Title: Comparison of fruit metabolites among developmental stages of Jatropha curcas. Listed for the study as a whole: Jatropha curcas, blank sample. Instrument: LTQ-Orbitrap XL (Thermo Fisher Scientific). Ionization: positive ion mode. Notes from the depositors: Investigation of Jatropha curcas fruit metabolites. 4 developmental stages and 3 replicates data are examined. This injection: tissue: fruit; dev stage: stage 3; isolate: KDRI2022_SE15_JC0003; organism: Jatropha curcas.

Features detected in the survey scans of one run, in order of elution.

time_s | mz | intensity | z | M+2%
176 | 102.091 | 2.8e6 | - | -
182 | 102.091 | 2.9e6 | - | -
182 | 121.122 | 1.5e6 | - | -
182 | 177.034 | 9.7e5 | - | -
190 | 121.122 | 1.6e6 | - | -
192 | 103.112 | 5.8e5 | - | -
196 | 158.003 | 3.1e6 | - | -
198 | 102.091 | 3.2e6 | - | -
198 | 177.034 | 9.7e5 | - | -
200 | 130.008 | 4.7e5 | - | -
206 | 103.112 | 5.9e5 | - | -
212 | 102.091 | 3.3e6 | - | -
218 | 121.122 | 1.9e6 | - | -
224 | 177.034 | 9.2e5 | - | -
228 | 121.122 | 1.9e6 | - | -
228 | 103.112 | 7.0e5 | - | -
232 | 121.122 | 1.9e6 | - | -
236 | 102.091 | 3.2e6 | - | -
238 | 103.112 | 6.8e5 | - | -
242 | 103.112 | 6.7e5 | - | -
248 | 121.122 | 2.0e6 | - | -
250 | 177.034 | 8.7e5 | - | -
252 | 158.003 | 2.7e6 | - | -
261 | 158.003 | 2.6e6 | - | -
265 | 102.091 | 3.2e6 | - | -
265 | 103.112 | 7.8e5 | - | -
269 | 102.091 | 3.0e6 | - | -
271 | 121.122 | 2.2e6 | - | -
276 | 102.091 | 3.0e6 | - | -
276 | 151.035 | 6.9e5 | - | -
276 | 110.008 | 5.1e5 | - | -
278 | 121.122 | 2.1e6 | - | -
278 | 170.066 | 8.2e5 | - | -
280 | 153.033 | 1.8e6 | - | -
280 | 112.006 | 1.1e6 | - | -
280 | 547.936 | 6.6e5 | 3 | -
283 | 110.009 | 2.5e7 | - | -
283 | 128.019 | 4.1e6 | - | -
283 | 225.987 | 1.7e6 | - | -
286 | 151.036 | 4.1e7 | - | -
